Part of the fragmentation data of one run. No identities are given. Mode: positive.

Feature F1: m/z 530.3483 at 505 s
530.343|100;438.291|16;470.321|16;440.306|13
341.250|9;356.225|7;151.038|6;469.750|6
527.344|6;185.081|6

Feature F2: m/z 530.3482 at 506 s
530.345|100;470.320|14;438.297|11;416.231|4
419.257|4;275.132|4;227.081|3;195.068|3
151.099|3;357.230|3

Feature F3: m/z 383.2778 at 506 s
383.276|100;319.182|9;304.264|9;162.040|9
299.233|8;335.661|8;107.052|7;258.198|7
186.024|7;381.210|7

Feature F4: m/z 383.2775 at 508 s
383.276|100;363.343|8;205.110|8;349.337|7
366.308|7;142.092|7;219.881|7;301.285|7
135.078|6;220.995|6

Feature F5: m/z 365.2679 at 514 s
365.266|100;263.162|91;299.194|43;179.104|18
300.199|15;222.161|14;264.170|14;119.086|14
149.094|14;110.034|12

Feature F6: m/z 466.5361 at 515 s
466.536|100;365.265|6;189.058|5;237.141|4
338.749|4;277.093|4;165.087|4;464.333|4
139.039|4;204.961|4

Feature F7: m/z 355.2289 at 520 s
355.225|100;288.925|13;353.261|12;129.164|7
246.232|6;173.055|5;126.142|5;228.195|5
332.311|5;109.101|5

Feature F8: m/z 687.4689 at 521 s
355.227|100;356.231|23;357.225|11;325.220|4
231.136|4;266.960|4;685.419|3;685.457|3
217.133|3;359.240|3

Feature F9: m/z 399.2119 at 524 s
399.211|100;397.293|32;317.240|11;339.292|10
376.677|9;288.317|8;354.347|7;111.081|7
150.124|7;111.118|7

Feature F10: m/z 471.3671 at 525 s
471.366|100;339.290|12;468.534|9;423.238|9
121.104|7;462.814|7;226.952|7;329.246|6
469.393|6;175.080|6

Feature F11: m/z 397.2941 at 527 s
397.294|100;395.369|8;334.161|7;358.198|7
158.968|7;249.155|7;362.695|6;229.734|6
191.103|6;239.224|6

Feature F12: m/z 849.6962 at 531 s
436.339|100;437.345|22;158.962|14;226.954|11
270.243|11;385.238|11;451.033|9;847.455|9
438.357|9;288.895|9

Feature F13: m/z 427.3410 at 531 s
427.336|100;226.953|21;425.343|17;425.382|10
425.285|9;150.051|8;211.148|7;297.256|7
175.090|7;179.004|7

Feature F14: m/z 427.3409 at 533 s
427.339|100;424.320|10;425.323|8;226.948|7
231.230|5;288.202|4;360.700|4;335.691|4
293.146|4;425.290|4

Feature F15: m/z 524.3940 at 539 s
420.308|100;522.597|86;421.311|29;524.390|26
122.021|16;434.319|14;123.029|10;192.101|8
221.173|8;374.301|8

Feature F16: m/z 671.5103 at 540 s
671.504|100;668.473|10;669.448|9;535.260|8
194.071|8;506.223|8;221.084|7;590.472|7
167.106|7;338.248|7

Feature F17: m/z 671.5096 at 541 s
671.505|100;669.433|12;271.170|11;667.758|10
399.211|9;566.130|8;522.340|8;161.102|8
475.240|8;599.828|8

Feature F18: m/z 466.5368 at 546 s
466.535|100;242.284|7;353.300|7;224.130|4
249.126|4;140.142|4;152.082|4;184.218|4
354.358|3;233.976|3

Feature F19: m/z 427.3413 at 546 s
427.338|100;226.949|17;355.286|11;356.289|9
424.341|8;425.282|8;197.091|7;363.270|7
409.333|7;217.062|7

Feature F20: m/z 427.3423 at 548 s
427.339|100;355.281|11;356.288|8;242.052|7
132.081|7;119.082|6;424.325|6;425.321|6
381.280|6;407.333|6

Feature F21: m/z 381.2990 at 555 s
381.297|100;109.102|6;199.117|5;315.817|5
169.163|4;151.070|4;109.043|3;110.103|3
264.928|3;133.036|3

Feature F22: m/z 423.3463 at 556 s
423.344|100;288.922|4;421.221|4;370.292|3
412.895|3;94.999|3;295.201|3;251.204|3
364.113|3;344.149|3

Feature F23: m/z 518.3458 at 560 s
518.344|100;175.072|30;253.054|28;274.136|26
133.112|26;307.252|26;480.470|26;246.016|25
158.964|25;262.134|25

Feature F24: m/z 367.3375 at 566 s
367.335|100;145.102|22;213.161|16;157.100|14
147.116|14;365.305|13;133.104|13;121.104|13
159.116|13;324.937|10

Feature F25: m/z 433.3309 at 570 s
433.328|100;226.952|17;227.957|11;430.790|11
263.175|10;191.141|10;179.103|9;140.963|8
178.102|8;320.293|8

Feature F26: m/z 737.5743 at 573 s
737.570|100;226.952|9;708.458|6;125.060|5
457.321|5;352.895|4;433.157|4;241.133|4
352.671|4;149.099|4

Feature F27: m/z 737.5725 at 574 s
737.567|100;735.484|8;735.528|7;362.918|6
226.952|5;735.422|5;153.090|5;461.261|5
443.323|5;513.395|5

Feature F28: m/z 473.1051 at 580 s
471.106|100;473.102|69;172.116|20;471.326|9
286.035|8;128.145|5;116.052|5;288.031|4
173.117|4;317.216|4

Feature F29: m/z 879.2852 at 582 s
471.105|100;473.103|61;472.108|30;172.115|17
475.097|15;474.107|8;226.950|7;268.024|7
466.531|5;286.038|5

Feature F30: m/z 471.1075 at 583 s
471.106|100;172.115|11;116.053|10;286.036|10
468.540|9;467.553|5;469.278|4;226.951|3
268.022|3;128.144|3

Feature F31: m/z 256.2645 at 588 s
256.262|100;200.907|7;247.175|6;243.242|5
215.984|5;212.155|5;234.985|5;109.099|5
145.104|5;151.964|5

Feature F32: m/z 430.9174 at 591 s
226.952|100;429.303|22;428.233|16;158.964|15
209.146|14;368.215|13;413.219|12;362.930|10
311.285|10;374.286|10

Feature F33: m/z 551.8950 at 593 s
551.895|100;206.151|84;431.286|84;484.273|79
543.437|79;133.098|75;169.103|70;484.308|70
355.202|69;543.385|67

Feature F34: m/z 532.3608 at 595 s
532.358|100;465.213|12;530.380|9;529.372|9
226.952|6;420.309|6;232.135|6;318.788|6
529.902|5;134.103|5

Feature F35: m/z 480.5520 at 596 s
480.549|100;165.098|6;441.310|6;445.765|6
478.291|5;145.011|5;447.056|5;311.144|5
478.502|5;177.097|5

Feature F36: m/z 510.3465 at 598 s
510.346|100;508.581|60;499.857|8;442.867|6
253.159|6;499.354|5;271.167|4;226.951|4
222.991|3;481.933|3

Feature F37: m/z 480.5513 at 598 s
480.548|100;448.325|8;478.113|8;226.964|7
257.297|7;352.869|7;371.162|7;297.147|6
476.804|6;205.130|6

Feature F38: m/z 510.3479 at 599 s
508.581|100;510.344|98;226.950|11;467.345|6
306.890|5;469.362|5;471.101|5;308.890|5
225.127|5;471.263|5

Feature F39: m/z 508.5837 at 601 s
508.579|100;437.155|9;172.114|8;100.074|8
356.283|7;446.698|7;257.306|7;471.131|7
359.193|6;506.386|6

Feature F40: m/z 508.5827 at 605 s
508.581|100;471.106|17;253.159|11;314.842|10
196.115|10;243.029|9;452.307|9;226.950|9
303.902|9;243.175|9

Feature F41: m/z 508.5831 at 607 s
508.580|100;253.157|8;198.133|8;216.899|7
158.967|7;277.070|7;371.185|7;271.339|7
167.083|6;419.335|6

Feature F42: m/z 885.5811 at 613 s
495.300|100;496.303|28;494.566|27;413.265|21
495.573|13;414.268|11;885.570|7;496.571|6
497.309|5;226.952|5

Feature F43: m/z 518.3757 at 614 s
361.192|100;473.316|91;474.330|71;305.130|64
518.377|52;417.263|38;270.307|37;451.374|35
504.876|29;516.815|28

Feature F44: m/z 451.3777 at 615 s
451.376|100;413.263|15;449.189|6;80.012|5
220.138|4;197.111|4;395.257|4;413.334|4
95.084|4;158.147|4

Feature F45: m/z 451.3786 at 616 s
451.375|100;413.264|4;338.344|3;386.021|3
394.312|3;256.264|3;407.342|3;228.247|3
275.103|3;226.950|3

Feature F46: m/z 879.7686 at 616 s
451.375|100;452.379|36;471.099|20;320.860|18
877.618|13;495.297|13;453.369|13;216.817|12
494.561|12;264.936|11

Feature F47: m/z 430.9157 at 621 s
226.951|100;158.960|19;429.322|13;227.953|12
252.882|9;295.789|9;393.388|9;137.093|8
203.099|8;218.917|7

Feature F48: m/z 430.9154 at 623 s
226.952|100;158.963|17;320.865|12;428.280|12
428.374|9;318.887|8;109.101|8;217.004|8
159.972|7;296.989|7

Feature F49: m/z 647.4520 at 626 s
647.451|100;226.949|17;645.490|17;335.184|14
391.208|10;362.925|9;310.920|7;444.882|7
471.140|7;262.121|7

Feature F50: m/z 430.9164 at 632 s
226.952|100;429.374|97;158.963|20;411.356|10
429.320|8;143.939|7;393.356|7;227.953|7
159.113|7;165.167|7

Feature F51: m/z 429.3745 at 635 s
429.371|100;226.950|47;426.365|15;161.094|12
175.112|10;294.935|9;158.965|9;147.121|7
362.917|7;311.305|7

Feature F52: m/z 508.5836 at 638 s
508.581|100;411.340|5;116.052|5;221.268|4
270.316|4;505.369|3;371.166|3;492.578|3
206.009|3;98.099|3

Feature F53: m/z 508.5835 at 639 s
508.580|100;306.898|8;506.559|7;226.952|6
371.161|5;195.066|4;256.303|4;297.840|4
441.147|4;80.105|4

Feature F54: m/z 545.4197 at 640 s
545.416|100;293.135|5;238.840|4;268.041|4
360.295|4;127.032|4;158.967|4;481.439|4
419.287|4;333.168|4

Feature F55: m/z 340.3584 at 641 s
340.358|100;338.341|21;142.122|8;303.302|7
135.124|5;321.317|5;111.116|4;240.226|4
206.191|4;204.984|4

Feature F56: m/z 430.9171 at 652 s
226.952|100;158.963|14;429.318|11;429.375|7
159.962|6;226.991|5;228.959|5;362.931|4
320.866|4;298.861|4

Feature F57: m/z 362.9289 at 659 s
226.950|100;158.963|96;361.242|19;360.234|18
360.319|17;228.953|14;295.088|13;264.112|10
361.336|10;156.982|10

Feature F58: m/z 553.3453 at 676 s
497.278|100;498.280|57;441.219|20;442.217|9
515.291|6;492.549|6;282.306|6;499.285|6
385.152|5;550.628|5

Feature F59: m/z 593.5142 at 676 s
497.276|100;498.280|38;553.338|26;441.215|19
593.507|19;226.958|12;554.341|8;589.412|7
309.136|7;591.436|7

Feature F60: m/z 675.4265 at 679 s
675.423|100;146.116|12;226.951|12;673.520|11
336.933|9;147.118|9;405.287|9;253.106|8
505.359|8;673.481|8

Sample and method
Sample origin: Cyanobacteria
Instrument: maXis
Study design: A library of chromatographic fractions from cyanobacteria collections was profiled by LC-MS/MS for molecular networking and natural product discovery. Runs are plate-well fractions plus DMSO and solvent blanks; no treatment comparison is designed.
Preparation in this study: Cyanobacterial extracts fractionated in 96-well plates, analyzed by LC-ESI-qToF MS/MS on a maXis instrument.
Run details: method: LC-ESI-qToF MS/MS, maXis
Title: Cyanobacteria
Accession: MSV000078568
